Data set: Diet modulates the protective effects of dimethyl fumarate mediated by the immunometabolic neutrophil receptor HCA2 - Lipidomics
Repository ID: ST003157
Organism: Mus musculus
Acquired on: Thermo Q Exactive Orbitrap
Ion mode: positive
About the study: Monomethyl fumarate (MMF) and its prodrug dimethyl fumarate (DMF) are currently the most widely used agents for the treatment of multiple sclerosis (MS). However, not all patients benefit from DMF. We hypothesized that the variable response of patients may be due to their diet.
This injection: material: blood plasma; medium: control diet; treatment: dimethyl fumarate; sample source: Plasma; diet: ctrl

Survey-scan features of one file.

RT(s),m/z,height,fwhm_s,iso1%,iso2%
104,514.350,2.7e5,9,-,-
104,256.298,2.4e5,24,-,-
104,458.345,2.4e5,10,-,-
104,699.122,2.1e5,10,-,-
104,351.250,2.1e5,20,-,-
104,343.293,2.0e5,7,-,-
106,379.128,2.3e6,11,22,-
106,358.199,1.5e6,9,19,-
106,697.124,4.0e5,10,-,-
106,513.275,2.8e5,9,-,-
106,695.126,2.8e5,10,-,-
106,445.230,2.4e5,16,-,-
106,681.150,2.0e5,10,-,-
108,712.171,2.6e5,10,-,-
108,411.269,2.2e5,16,-,-
108,367.243,2.2e5,11,-,-
109,676.195,1.9e6,12,29,47
109,674.198,1.5e6,12,32,-
109,848.369,3.4e5,14,50,-
109,680.189,2.0e5,12,-,-
110,540.362,5.5e5,13,27,-
110,855.321,2.2e5,12,-,-
112,853.324,3.1e5,16,-,-
113,850.367,2.4e5,12,-,-
115,370.292,5.4e5,12,23,-
115,337.232,3.3e5,12,17,-
115,490.289,3.1e5,10,25,-
116,335.216,1.7e6,10,20,-
116,351.190,9.9e5,10,20,-
116,413.284,4.4e5,11,27,-
116,879.064,3.2e5,33,-,-
116,415.201,3.1e5,10,-,-
116,857.050,3.0e5,20,-,-
116,318.238,3.0e5,19,-,-
116,901.078,2.4e5,33,-,-
118,768.196,8.5e5,11,30,63
118,766.199,4.8e5,11,31,-
120,439.274,2.0e6,10,28,-
120,396.307,2.8e5,11,25,-
120,423.211,2.2e5,11,-,-
126,492.305,1.1e6,13,28,-
126,389.970,2.9e5,38,-,-
126,514.288,2.4e5,15,-,-
126,321.239,2.2e5,9,-,-
127,305.245,6.2e5,10,20,-
127,536.331,3.0e5,11,-,-
127,716.374,2.7e5,11,45,-
127,721.330,2.2e5,11,47,-
127,737.304,2.1e5,11,60,-
127,862.198,2.1e5,10,-,-
127,422.323,2.0e5,8,-,-
129,566.321,2.7e6,10,-,-
129,588.302,4.6e5,12,32,-
129,860.200,3.0e5,12,-,-
131,455.270,5.0e6,11,29,2
131,564.303,3.2e6,11,31,-
131,394.329,1.1e6,12,32,-
131,372.308,1.1e6,11,22,-
131,580.276,1.0e6,10,27,-
131,505.229,7.9e5,11,23,-
131,524.310,3.8e5,9,-,-
131,700.439,2.1e5,10,-,-
133,902.554,2.5e5,13,-,-
135,936.580,4.9e5,14,-,-
135,383.202,3.7e5,9,-,-
135,320.254,2.7e5,16,-,-
135,969.096,2.3e5,16,-,-
137,540.303,5.2e6,13,30,-
137,739.493,1.9e6,14,42,-
137,481.230,1.6e6,13,24,-
137,556.277,1.2e6,13,29,-
137,500.311,8.2e5,13,-,-
137,450.295,6.6e5,10,-,-
137,958.091,4.4e5,9,-,-
137,892.052,4.3e5,13,-,-
137,361.271,3.3e5,13,-,-
137,900.235,2.9e5,10,-,-
137,859.788,2.8e5,10,-,-
137,858.780,2.5e5,13,-,-
137,734.970,2.5e5,15,-,-
137,919.236,2.4e5,10,-,-
137,1094.668,2.4e5,16,-,-
137,880.540,2.4e5,18,137,-
137,818.487,2.2e5,12,-,-
137,885.302,2.2e5,10,-,-
137,980.858,2.1e5,10,-,-
139,490.288,2.7e6,10,27,-
139,621.300,1.1e6,10,28,-
139,603.289,1.1e6,10,-,-
139,755.468,7.6e5,15,-,-
139,506.262,7.3e5,9,-,-
139,924.820,6.5e5,8,88,-
139,643.281,5.7e5,10,-,-
139,398.324,5.7e5,8,-,-
139,947.084,3.7e5,15,-,-
139,700.692,3.7e5,10,-,-
139,825.851,3.4e5,13,-,-
139,690.438,3.1e5,13,-,-
139,845.861,2.9e5,11,-,-
139,476.275,2.7e5,9,-,-
142,532.277,1.0e6,9,-,-
142,870.039,4.7e5,16,-,-
143,606.292,9.1e6,12,39,11
143,531.246,7.3e6,12,27,-
143,1083.633,5.4e6,9,75,-
143,516.304,5.2e6,15,29,-
143,582.293,3.6e6,18,-,-
143,936.327,1.1e6,9,-,-
146,550.326,9.2e6,12,35,-
146,1035.634,4.4e6,9,48,-
146,855.873,1.5e6,12,-,-
148,1013.652,9.7e6,14,60,-
148,512.332,8.6e6,10,27,-
148,1059.633,3.9e6,9,50,-
148,476.311,2.4e6,9,-,-
151,1037.652,1.0e7,14,70,-
151,507.246,4.8e6,15,-,-
151,1629.984,4.4e6,17,-,-
151,526.291,3.9e6,10,-,-
151,898.558,2.2e6,21,127,-
153,1101.623,3.7e6,22,-,-
153,854.867,3.5e6,20,-,-
157,1604.978,7.0e6,17,148,80
157,839.857,2.2e6,26,-,-
160,1001.651,8.4e6,11,-,-
160,1558.997,6.2e6,9,91,-
160,869.541,3.3e6,22,-,-
160,1333.814,3.1e6,12,-,-
160,913.569,2.0e6,25,-,-
163,478.290,1.1e7,14,-,-
163,1077.621,6.9e6,14,77,31
163,1074.150,2.6e6,22,-,-
163,884.218,1.7e6,29,-,-
166,558.292,6.7e6,17,36,-
166,902.805,1.7e6,10,-,-
166,1023.637,1.7e6,19,-,-
168,701.445,2.6e6,30,-,-
168,811.258,2.3e6,16,-,-
168,854.529,1.8e6,29,-,-
168,825.516,1.3e6,29,-,-
168,925.825,1.3e6,16,-,-
171,508.336,1.0e7,10,25,-
171,822.266,1.7e6,19,-,-
171,584.307,1.5e6,11,-,-
171,978.607,1.2e6,16,-,-
171,859.787,9.4e5,10,-,-
171,904.563,9.2e5,10,-,-
173,767.485,7.0e6,23,-,-
173,957.931,4.7e6,17,156,-
173,400.339,4.5e6,14,-,-
173,756.477,4.3e6,16,58,-
173,745.220,4.2e6,31,45,-
173,778.240,3.9e6,19,-,-
173,871.892,3.8e6,26,-,-
173,744.969,3.6e6,16,107,-
173,1091.695,3.5e6,11,-,-
173,673.768,3.1e6,23,77,-
173,690.188,3.1e6,19,-,-
173,767.233,3.0e6,24,54,-
173,1002.627,2.7e6,14,-,-
173,722.956,2.6e6,16,74,-
173,767.986,2.3e6,19,-,-
173,703.452,2.3e6,13,-,-
173,777.988,2.3e6,19,-,-
173,1025.648,2.3e6,19,-,-
173,890.557,2.1e6,16,100,-
173,509.260,2.0e6,11,-,-
173,679.432,2.0e6,13,-,-
173,644.417,1.8e6,11,-,-
173,812.013,1.7e6,13,-,-
173,717.793,1.6e6,11,109,-
173,800.003,1.5e6,11,-,-
173,822.014,1.2e6,19,-,-
173,861.541,1.2e6,13,-,-
173,919.571,9.9e5,11,-,-
173,1036.641,9.6e5,11,-,-
176,884.555,8.7e6,27,169,-
176,913.906,7.2e6,26,149,-
176,723.458,5.1e6,23,-,-
176,534.292,5.1e6,20,29,-
176,778.489,4.2e6,19,-,-
176,972.606,3.9e6,23,144,-
176,701.194,3.8e6,24,57,-
176,789.245,3.6e6,16,-,-
176,958.935,3.4e6,24,-,-
176,756.226,3.2e6,31,65,-
176,1081.633,3.1e6,11,-,-
176,733.963,3.1e6,28,91,-
176,528.341,2.7e6,11,-,-
176,987.281,2.6e6,16,162,-
176,659.093,2.5e6,11,88,-
176,988.286,2.4e6,16,-,-
176,711.950,2.4e6,14,132,-
176,979.619,2.2e6,16,-,-
176,688.442,2.2e6,11,107,-
176,988.624,2.1e6,11,-,-
176,958.113,2.1e6,14,-,-
176,788.994,1.9e6,13,117,-
176,689.936,1.8e6,13,-,-
176,988.959,1.7e6,13,-,-
176,712.703,1.7e6,29,-,-
176,844.278,1.5e6,13,-,-
176,735.473,1.4e6,13,-,-
176,592.333,1.4e6,13,-,-
176,615.401,1.3e6,11,-,-
176,800.753,1.2e6,13,-,-
176,875.882,1.1e6,11,-,-
176,827.864,9.5e5,14,-,-
176,847.200,7.8e5,13,-,-
179,869.879,8.3e6,27,172,-
179,928.580,6.8e6,20,150,-
179,943.256,6.8e6,20,119,-
179,712.201,4.7e6,20,-,-
179,892.074,3.5e6,19,-,-
179,847.544,3.4e6,21,-,-
179,841.870,3.4e6,27,57,-
179,913.583,3.3e6,14,98,-
179,849.864,3.2e6,25,-,-
179,973.609,3.0e6,20,92,-
179,755.975,2.8e6,11,-,-
179,734.715,2.6e6,19,-,-
179,766.983,2.5e6,23,-,-
179,857.216,2.3e6,21,-,-
179,878.879,1.9e6,14,-,-
179,723.708,1.8e6,16,-,-
179,629.742,1.8e6,14,119,-
182,840.529,1.0e7,25,110,-
182,825.853,7.4e6,33,129,-
182,723.207,5.8e6,26,-,-
182,869.558,4.6e6,20,-,-
182,856.882,4.2e6,25,-,-
182,825.532,3.6e6,19,70,-
182,901.578,3.1e6,22,-,-
182,834.853,3.0e6,28,-,-
182,803.517,2.1e6,22,-,-
182,835.187,2.1e6,30,77,-
182,820.846,2.0e6,33,-,-
182,678.930,2.0e6,25,-,-
185,1509.481,1.1e7,13,201,-
185,496.307,1.1e7,19,-,-
185,1261.314,1.0e7,16,143,-
185,496.288,5.2e6,13,-,-
185,781.827,3.8e6,25,74,-
185,1511.988,2.7e6,15,-,-
185,805.502,2.5e6,22,-,-
185,313.272,1.8e6,22,-,-
185,701.948,1.7e6,27,-,-
185,419.253,1.4e6,13,-,-
185,806.173,1.4e6,25,-,-
188,1029.622,5.8e6,21,56,-
188,1014.150,5.1e6,21,-,-
188,2004.305,4.2e6,10,139,96
188,1258.808,3.4e6,15,-,-
188,1296.306,3.2e6,19,-,-
188,879.215,2.2e6,33,-,-
188,738.470,1.4e6,30,-,-
191,459.245,8.4e6,25,25,-
191,841.198,7.2e6,30,40,-
191,1513.007,4.7e6,13,-,-
191,811.178,4.7e6,33,150,-
191,856.544,4.1e6,50,-,-
191,841.532,3.9e6,27,45,-
191,1522.485,3.1e6,13,-,-
191,1027.158,2.2e6,16,-,-
191,791.497,2.1e6,21,-,-
191,812.855,1.7e6,38,-,-
191,1230.263,1.5e6,22,-,-
192,855.203,9.4e6,35,55,-
192,855.872,8.7e6,10,-,-
192,1534.993,8.6e6,16,76,-
192,572.367,8.2e6,13,58,-
192,827.195,3.2e6,31,-,-
192,807.187,2.3e6,10,-,-
192,767.152,2.2e6,25,-,-
192,767.822,2.2e6,10,-,-
192,805.838,2.1e6,31,-,-
192,893.891,1.8e6,25,-,-
195,1561.010,6.1e6,9,-,-
195,511.385,4.9e6,13,-,-
195,796.502,4.8e6,13,125,-
195,1141.711,1.7e6,12,-,-
195,820.179,1.6e6,12,-,-
195,752.478,1.5e6,15,-,-
195,680.778,1.2e6,15,-,-
201,485.261,9.9e6,17,28,-
201,487.349,6.3e6,14,-,-
201,733.141,6.2e6,17,149,-
201,551.378,6.1e6,17,33,-
201,747.817,5.3e6,14,98,-
201,560.308,5.0e6,14,23,-
201,1047.170,3.6e6,14,36,-
201,1069.184,3.1e6,15,83,-
201,762.492,2.6e6,19,154,-
201,777.501,2.3e6,19,106,-
201,914.548,2.1e6,14,75,-
201,1090.692,1.5e6,14,-,-
201,946.112,1.4e6,19,-,-
201,621.742,1.4e6,17,124,-
201,492.305,1.3e6,14,-,-
201,1133.663,1.3e6,14,-,-
201,906.035,1.2e6,11,68,-
201,742.476,1.2e6,11,-,-
201,665.768,1.0e6,11,-,-
204,718.466,1.0e7,14,108,-
204,1002.643,7.7e6,17,84,-
204,480.305,5.9e6,17,19,-
204,1024.657,4.6e6,14,127,-
204,892.535,3.2e6,14,84,-
204,1053.675,2.9e6,14,-,-
204,902.085,2.6e6,14,-,-
204,813.531,2.4e6,22,80,-
204,1091.696,2.2e6,14,-,-
204,923.597,2.1e6,14,103,-
204,862.008,2.1e6,17,120,-
204,1047.669,2.0e6,8,65,-
204,309.277,1.9e6,28,-,-
204,928.091,1.8e6,14,94,-
204,607.066,1.7e6,11,-,-
204,562.344,1.6e6,11,-,-
204,884.021,1.5e6,11,83,-
204,937.061,1.3e6,17,-,-
204,950.104,1.2e6,14,97,-
204,592.391,1.1e6,14,80,-
204,625.073,1.0e6,11,-,-
204,902.586,9.7e5,14,-,-
204,746.474,9.7e5,14,-,-
204,765.444,9.1e5,14,-,-
204,1045.611,8.9e5,14,-,-
204,972.117,8.2e5,14,-,-
207,980.630,8.6e6,14,115,-
207,570.349,6.5e6,14,29,-
207,848.509,5.0e6,14,91,-
207,857.557,4.1e6,14,90,-
207,826.495,4.0e6,14,98,-
207,870.522,3.8e6,11,98,-
207,804.482,3.6e6,14,78,-
207,817.982,3.6e6,11,86,-
207,879.570,3.3e6,14,79,-
207,795.969,3.2e6,17,76,-
207,835.545,3.1e6,14,83,-
207,839.996,2.5e6,14,109,-
207,906.078,2.5e6,14,83,-
207,374.300,2.2e6,11,-,-
207,782.469,2.1e6,17,83,-
207,636.418,1.9e6,14,79,-
207,651.092,1.8e6,14,98,-
207,596.057,5.7e5,11,-,-
207,868.505,5.4e5,14,-,-
209,480.341,6.3e6,11,25,-
209,862.053,2.5e6,19,88,-
209,773.956,2.4e6,17,81,-
209,884.065,2.1e6,19,-,-
209,352.318,1.7e6,11,-,-
209,751.944,1.4e6,20,71,-
209,511.276,9.3e5,11,-,-
209,610.064,8.7e5,14,106,-
209,912.531,5.0e5,17,-,-
209,912.574,4.3e5,14,-,-
212,679.413,1.7e6,14,-,-
212,791.519,1.4e6,19,91,-
212,760.457,1.2e6,17,-,-
212,769.506,1.2e6,19,75,-
212,729.931,7.9e5,17,-,-
212,1326.776,6.2e5,17,79,-
215,601.063,7.4e6,23,125,-
215,586.388,4.6e6,23,97,-
215,818.026,3.4e6,20,83,-
215,840.039,3.2e6,17,46,-
215,571.713,2.4e6,26,91,-
215,1282.751,7.2e5,20,-,-
215,1238.724,6.8e5,20,80,-
215,595.386,5.7e5,14,74,-
215,747.492,5.4e5,14,146,-
215,868.549,4.8e5,14,-,-
215,851.532,4.5e5,11,-,-
218,473.261,4.7e6,12,20,-
218,796.013,2.8e6,17,92,-
218,774.000,2.5e6,14,80,-
218,492.342,2.0e6,12,33,-
218,445.266,1.6e6,14,-,-
218,548.309,1.4e6,12,-,-
218,751.987,1.2e6,17,81,-
218,1194.699,8.9e5,23,57,-
218,557.037,8.4e5,17,106,-
218,1042.682,7.0e5,9,-,-
218,600.321,6.8e5,12,-,-
218,1125.517,6.6e5,9,-,-
218,1089.621,3.3e5,9,-,-
218,846.538,3.2e5,17,-,-
220,616.173,8.4e6,20,41,8
220,760.501,7.8e6,14,69,-
220,738.488,4.3e6,14,84,-
220,716.476,2.4e6,14,70,-
220,676.231,1.1e6,20,-,-
220,1150.673,7.5e5,25,-,-
220,614.178,5.8e5,20,-,-
220,725.513,2.9e5,14,-,-
220,657.200,2.8e5,14,-,-
224,536.368,6.6e6,13,28,-
224,530.355,2.2e6,14,28,-
